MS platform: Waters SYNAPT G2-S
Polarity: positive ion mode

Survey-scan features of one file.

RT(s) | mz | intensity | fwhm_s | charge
997 | 126.055 | 1.9e2 | 4 | -
998 | 528.505 | 4.7e2 | 18 | -
998 | 474.463 | 3.7e2 | 12 | -
998 | 310.199 | 3.2e2 | 32 | -
998 | 502.494 | 3.1e2 | 13 | -
998 | 230.140 | 2.7e2 | 21 | -
998 | 521.132 | 2.1e2 | 9 | -
998 | 659.977 | 1.8e2 | 9 | -
998 | 663.449 | 1.5e2 | 17 | -
1000 | 430.085 | 2.1e2 | 10 | -
1000 | 817.654 | 1.9e2 | 7 | -
1000 | 297.142 | 1.9e2 | 15 | -
1000 | 803.243 | 1.8e2 | 12 | -
1000 | 136.112 | 1.6e2 | 11 | -
1000 | 363.309 | 1.5e2 | 15 | -
1002 | 217.103 | 2.9e2 | 42 | -
1002 | 365.156 | 2.2e2 | 13 | -
1002 | 837.222 | 2.0e2 | 9 | -
1002 | 693.175 | 1.9e2 | 10 | -
1003 | 363.370 | 3.1e2 | 18 | -
1003 | 709.119 | 2.2e2 | 6 | -
1003 | 526.430 | 1.9e2 | 19 | -
1003 | 170.129 | 1.8e2 | 12 | -
1003 | 785.227 | 1.7e2 | 22 | -
1004 | 615.177 | 3.6e2 | 9 | -
1004 | 209.172 | 3.5e2 | 13 | -
1004 | 199.180 | 2.3e2 | 8 | -
1004 | 286.309 | 2.3e2 | 18 | -
1004 | 400.979 | 2.2e2 | 8 | -
1004 | 332.985 | 1.7e2 | 9 | -
1004 | 248.061 | 1.5e2 | 11 | -
1005 | 614.185 | 4.2e2 | 7 | -
1005 | 802.245 | 3.4e2 | 30 | -
1005 | 529.513 | 2.5e2 | 71 | -
1005 | 391.207 | 1.5e2 | 15 | -
1006 | 689.188 | 4.2e2 | 28 | -
1006 | 182.081 | 2.2e2 | 7 | -
1006 | 165.113 | 1.8e2 | 25 | -
1007 | 209.154 | 2.9e2 | 11 | -
1007 | 637.302 | 2.6e2 | 18 | -
